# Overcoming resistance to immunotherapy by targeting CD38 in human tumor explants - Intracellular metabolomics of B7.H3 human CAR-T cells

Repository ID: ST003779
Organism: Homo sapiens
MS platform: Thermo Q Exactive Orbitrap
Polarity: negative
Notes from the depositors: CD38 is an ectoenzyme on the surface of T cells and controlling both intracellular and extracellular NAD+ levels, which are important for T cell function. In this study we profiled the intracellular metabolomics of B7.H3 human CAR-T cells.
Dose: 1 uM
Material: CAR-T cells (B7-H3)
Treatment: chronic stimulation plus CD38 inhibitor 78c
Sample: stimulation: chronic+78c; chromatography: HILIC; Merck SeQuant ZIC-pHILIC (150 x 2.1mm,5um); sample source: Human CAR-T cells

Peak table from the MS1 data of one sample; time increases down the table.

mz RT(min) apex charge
408.898 15.70 1.9e5 -
94.993 15.74 4.0e5 -
135.945 15.76 7.9e5 -
95.980 15.76 7.5e5 -
411.089 15.76 3.0e5 -
237.124 15.78 7.1e5 -
328.925 15.78 6.2e5 -
485.878 15.78 1.8e5 -
236.105 15.78 1.8e5 -
562.857 15.80 2.6e5 -
95.980 16.03 7.0e5 -
220.936 16.03 2.7e5 -
94.993 16.15 4.8e5 -
250.947 16.15 4.2e5 -
95.980 16.19 7.0e5 -
94.993 16.27 4.3e5 -
392.863 16.29 1.5e5 -
105.019 16.29 1.4e5 -
467.141 16.31 3.0e5 -
95.980 16.39 7.4e5 -
94.993 16.39 4.8e5 -
94.993 16.49 4.7e5 -
314.886 16.61 2.7e5 -
208.934 16.72 6.3e5 -
174.954 16.72 5.4e5 -
286.911 16.72 3.8e5 -
233.924 16.72 3.5e5 -
194.939 16.72 3.3e5 -
210.931 16.72 3.0e5 -
234.921 16.72 2.2e5 -
156.944 16.72 1.7e5 -
288.908 16.72 1.6e5 -
254.906 16.72 1.5e5 -
94.993 16.88 4.9e5 -
239.140 16.92 1.7e5 -
172.970 16.98 3.8e5 -
360.888 16.98 1.6e5 -
96.977 17.04 5.2e5 -
234.932 17.04 1.4e5 -
154.959 17.12 2.5e5 -
95.980 17.18 7.5e5 -
313.930 17.22 2.8e5 -
235.953 17.32 1.5e5 -
116.959 17.38 2.0e5 -
94.993 17.39 5.9e5 -
254.918 17.39 2.4e5 -
281.150 17.39 1.4e5 -
376.860 17.43 1.9e5 -
354.878 17.45 2.0e5 -
122.967 17.49 5.9e5 -
96.970 17.57 4.8e5 -
163.072 17.59 3.6e5 -
169.098 17.59 1.8e5 -
194.952 17.59 1.7e5 -
673.768 17.61 2.2e5 -
746.748 17.61 1.7e5 -
375.868 17.61 1.4e5 -
620.785 17.63 1.5e5 -
726.749 17.65 2.1e5 -
640.780 17.65 1.9e5 -
294.919 17.73 5.9e5 -
204.913 17.73 3.3e5 -
82.974 17.75 5.0e5 -
122.972 17.75 3.1e5 -
456.834 17.75 2.4e5 -
931.025 17.77 3.4e5 -
162.950 17.79 6.3e5 -
817.400 17.79 4.8e5 -
246.897 17.79 4.5e5 -
439.862 17.79 2.2e5 -
84.990 17.79 2.0e5 -
150.962 17.79 1.9e5 -
590.813 17.81 6.8e5 -
101.989 17.81 6.4e5 -
416.898 17.81 5.9e5 -
372.893 17.81 4.2e5 -
295.404 17.82 1.2e6 -
188.956 17.82 1.0e6 -
813.736 17.82 8.1e5 -
931.192 17.82 6.8e5 -
102.990 17.82 6.4e5 -
237.931 17.82 6.3e5 -
219.175 17.82 5.2e5 -
601.804 17.82 5.2e5 -
286.890 17.82 4.5e5 -
162.905 17.82 4.1e5 -
228.840 17.82 3.8e5 -
171.012 17.82 3.7e5 -
76.198 17.82 3.3e5 -
909.034 17.82 3.3e5 -
923.362 17.82 3.1e5 -
917.701 17.82 3.0e5 -
944.691 17.82 2.3e5 -
228.940 17.84 1.2e6 -
760.755 17.84 1.1e6 -
866.719 17.84 1.1e6 -
294.920 17.84 1.0e6 -
228.922 17.84 1.0e6 -
384.875 17.84 8.0e5 -
749.764 17.84 7.8e5 -
979.344 17.84 7.7e5 -
356.903 17.84 7.1e5 -
845.727 17.84 6.2e5 -
420.863 17.84 6.0e5 -
402.883 17.84 5.9e5 -
387.878 17.84 4.4e5 -
838.727 17.84 4.1e5 -
180.970 17.84 3.9e5 -
76.200 17.84 3.8e5 -
376.886 17.84 3.8e5 -
73.978 17.84 3.6e5 -
85.751 17.84 3.3e5 -
85.751 17.84 2.7e5 -
944.023 17.86 1.3e6 -
792.242 17.86 1.2e6 2
580.311 17.86 1.1e6 2
190.943 17.86 1.1e6 -
825.228 17.86 1.1e6 -
303.908 17.86 9.7e5 -
296.918 17.86 8.4e5 -
966.012 17.86 7.6e5 -
732.427 17.86 7.2e5 -
454.350 17.86 7.1e5 -
266.928 17.86 6.1e5 -
376.906 17.86 5.9e5 -
895.705 17.86 5.8e5 -
803.070 17.86 5.6e5 3
648.118 17.86 5.5e5 -
207.953 17.86 5.0e5 -
767.750 17.86 4.7e5 -
103.413 17.86 4.3e5 -
163.994 17.86 4.0e5 -
352.862 17.86 3.8e5 -
386.880 17.86 3.7e5 -
70.312 17.86 3.6e5 -
162.982 17.86 3.5e5 -
82.085 17.86 3.5e5 -
211.952 17.86 3.1e5 -
87.973 17.86 2.4e5 -
400.839 17.88 1.1e6 -
334.874 17.88 1.0e6 -
707.771 17.88 1.0e6 -
825.060 17.88 9.5e5 -
335.397 17.88 9.1e5 -
944.358 17.88 6.2e5 -
860.383 17.88 6.2e5 -
180.926 17.88 6.0e5 -
354.891 17.88 5.3e5 -
951.190 17.88 4.8e5 -
73.977 17.88 3.9e5 -
790.074 17.88 3.9e5 -
373.884 17.88 3.2e5 -
83.725 17.88 3.1e5 -
696.773 17.90 1.2e6 -
895.369 17.90 1.2e6 -
256.926 17.90 1.0e6 -
204.970 17.90 8.5e5 -
378.885 17.90 8.0e5 -
845.226 17.90 7.8e5 -
683.775 17.90 7.4e5 -
754.419 17.90 7.2e5 -
315.401 17.90 6.1e5 -
91.639 17.90 6.1e5 -
468.854 17.90 5.8e5 -
789.740 17.90 5.7e5 -
79.865 17.90 5.5e5 -
91.637 17.90 5.4e5 -
754.753 17.90 4.4e5 -
896.038 17.90 4.0e5 -
79.864 17.90 3.8e5 -
70.312 17.90 3.6e5 -
103.411 17.90 3.6e5 -
412.885 17.90 3.3e5 -
100.218 17.90 2.4e5 -
171.960 17.92 1.1e6 -
873.714 17.92 9.5e5 -
362.890 17.92 8.9e5 -
156.955 17.92 8.5e5 -
334.879 17.92 8.4e5 -
389.876 17.92 7.8e5 -
692.783 17.92 7.5e5 -
270.942 17.92 6.7e5 -
82.975 17.92 6.4e5 -
306.921 17.92 5.1e5 -
811.736 17.92 4.1e5 -
185.975 17.92 4.1e5 -
208.954 17.92 3.9e5 -
168.961 17.92 3.7e5 -
931.358 17.92 3.6e5 -
82.087 17.92 3.2e5 -
91.740 17.92 3.1e5 -
360.892 17.92 2.6e5 -
81.015 17.92 2.5e5 -
438.864 17.92 2.4e5 -
343.896 17.94 8.3e5 -
878.211 17.94 7.7e5 -
310.934 17.94 5.9e5 -
162.903 17.94 4.6e5 -
768.083 17.94 4.6e5 -
661.449 17.94 4.1e5 -
